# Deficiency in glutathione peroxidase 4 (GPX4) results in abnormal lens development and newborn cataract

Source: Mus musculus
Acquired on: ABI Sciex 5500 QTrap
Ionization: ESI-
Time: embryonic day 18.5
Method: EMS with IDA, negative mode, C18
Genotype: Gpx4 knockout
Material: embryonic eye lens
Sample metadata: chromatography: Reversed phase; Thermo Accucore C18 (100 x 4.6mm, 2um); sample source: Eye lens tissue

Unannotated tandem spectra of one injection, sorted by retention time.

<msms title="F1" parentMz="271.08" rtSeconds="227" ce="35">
<mz_values>118.18 154.24 156.03 158.24 162.25 162.71 174.15 178.38 182.31 183.22 186.39 190.75 196.47 202.21 204.17 206.41 210.17 224.43 226.83 230.16 230.84 250.36 268.56 271.45</mz_values>
<intensity_values>19.3 16.9 9.6 16.9 18.1 32.6 3.6 28.9 48.2 12.1 55.4 21.7 28.9 37.4 56.6 53.0 45.8 35.0 8.4 24.1 8.4 100.0 45.8 48.2</intensity_values>
</msms>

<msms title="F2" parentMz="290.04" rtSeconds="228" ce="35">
<mz_values>115.32 116.40 135.18 161.43 180.19 185.25 196.22 203.31 205.20 210.43 215.23 218.47 223.20 229.39 233.28 235.31 242.44 243.47 245.41 249.28 253.56 269.42 271.50 290.22</mz_values>
<intensity_values>5.5 5.0 3.9 9.9 5.5 21.0 2.8 8.8 24.9 3.3 3.3 8.3 9.9 5.5 100.0 20.4 2.8 11.6 9.9 17.1 4.4 21.0 3.3 4.4</intensity_values>
</msms>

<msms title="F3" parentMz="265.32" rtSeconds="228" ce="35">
<mz_values>109.42 110.43 116.40 123.37 132.36 148.24 172.34 178.22 184.27 196.62 204.37 216.71 220.54 224.38 244.22 244.77 246.38 265.41</mz_values>
<intensity_values>31.7 31.7 25.0 31.7 70.0 50.0 25.0 13.3 48.3 36.7 55.0 90.0 41.7 70.0 100.0 10.0 35.0 35.0</intensity_values>
</msms>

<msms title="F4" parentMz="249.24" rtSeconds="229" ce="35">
<mz_values>118.10 122.31 144.12 148.29 164.42 180.54 182.33 204.39 208.19 228.48 249.50</mz_values>
<intensity_values>5.6 11.3 11.3 9.8 25.3 12.7 12.7 43.6 49.3 100.0 36.6</intensity_values>
</msms>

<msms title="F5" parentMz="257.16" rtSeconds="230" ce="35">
<mz_values>114.43 126.24 142.37 144.13 148.33 152.28 154.09 170.38 176.52 182.29 185.16 192.23 192.87 196.36 198.41 210.44 212.74 216.37 236.06 236.52 238.44</mz_values>
<intensity_values>6.2 8.0 5.4 5.4 7.1 10.7 67.9 17.9 24.1 18.8 10.7 21.4 42.0 100.0 11.6 66.1 13.4 32.1 4.5 18.8 7.1</intensity_values>
</msms>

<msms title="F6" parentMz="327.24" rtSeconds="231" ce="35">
<mz_values>108.43 130.17 153.47 170.29 174.16 178.27 182.86 198.46 202.32 206.33 214.25 218.48 222.53 226.21 236.25 238.46 242.30 246.26 258.26 260.29 262.44 266.25 267.49 275.22 278.51 286.48 297.70 306.49 307.86 308.32 308.86 311.37 327.37</mz_values>
<intensity_values>6.7 2.2 14.2 7.1 8.2 9.4 3.7 15.4 14.6 11.6 7.1 9.0 15.4 2.6 4.5 15.4 86.1 31.1 6.7 13.1 11.6 18.3 6.7 6.7 13.1 14.2 4.5 100.0 21.3 3.0 3.7 6.7 2.6</intensity_values>
</msms>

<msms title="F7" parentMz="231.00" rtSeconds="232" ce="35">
<mz_values>116.21 118.35 124.96 126.29 128.17 132.16 142.18 156.35 170.52 171.08 182.16 184.34 184.92 186.28 190.33 202.29 210.43 212.53</mz_values>
<intensity_values>6.7 5.2 3.7 11.9 6.7 5.9 7.4 25.9 15.6 3.7 8.9 100.0 4.4 14.1 29.6 11.1 45.9 12.6</intensity_values>
</msms>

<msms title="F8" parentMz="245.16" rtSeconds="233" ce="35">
<mz_values>112.40 116.25 128.28 132.12 144.17 146.12 150.12 154.47 160.31 166.13 176.37 178.26 180.36 182.88 184.69 196.38 198.34 200.30 204.41 205.03 216.43 217.14 224.37 245.26</mz_values>
<intensity_values>7.6 9.4 8.2 18.5 3.5 5.3 2.6 7.9 14.4 2.6 18.5 20.0 100.0 2.6 12.9 10.9 28.8 7.9 54.4 15.3 40.6 4.4 65.6 21.2</intensity_values>
</msms>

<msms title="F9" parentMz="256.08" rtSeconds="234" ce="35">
<mz_values>109.96 133.50 142.34 143.36 153.01 155.30 156.75 157.23 157.86 159.06 171.28 193.49 195.36 207.36 211.42 215.40 219.38 234.99 235.55 240.32</mz_values>
<intensity_values>45.5 40.0 10.9 25.5 12.7 100.0 14.6 54.6 5.5 7.3 45.5 10.9 43.6 29.1 36.4 32.7 20.0 14.6 49.1 9.1</intensity_values>
</msms>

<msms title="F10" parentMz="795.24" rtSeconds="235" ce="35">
<mz_values>298.42 318.15 324.58 326.51 344.35 372.36 378.49 396.27 414.37 418.31 430.31 438.35 440.35 442.40 450.41 466.39 472.32 482.37 490.56 498.72 500.41 504.53 520.60 524.49 526.46 530.41 550.46 554.48 570.48 580.23 594.63 606.59 610.48 614.52 626.45 774.73</mz_values>
<intensity_values>48.9 42.2 28.9 71.1 35.5 37.8 35.5 40.0 33.3 64.5 31.1 28.9 44.4 35.5 77.8 51.1 40.0 100.0 46.7 40.0 60.0 28.9 40.0 35.5 28.9 44.4 40.0 77.8 40.0 48.9 55.6 53.3 31.1 33.3 31.1 46.7</intensity_values>
</msms>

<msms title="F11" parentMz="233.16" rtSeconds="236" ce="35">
<mz_values>116.28 147.96 166.27 186.41 192.42 204.50 212.51 214.41 233.45</mz_values>
<intensity_values>31.3 14.8 15.4 46.7 14.3 11.0 23.6 100.0 35.2</intensity_values>
</msms>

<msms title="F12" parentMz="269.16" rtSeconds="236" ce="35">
<mz_values>120.53 164.53 165.73 180.20 182.64 184.80 196.20 198.62 200.00 204.06 204.60 208.25 220.39 228.11 228.65 240.17 248.19 250.49</mz_values>
<intensity_values>24.1 65.5 17.2 44.8 20.7 13.8 20.7 15.5 8.6 15.5 13.8 32.8 20.7 41.4 48.3 10.3 100.0 65.5</intensity_values>
</msms>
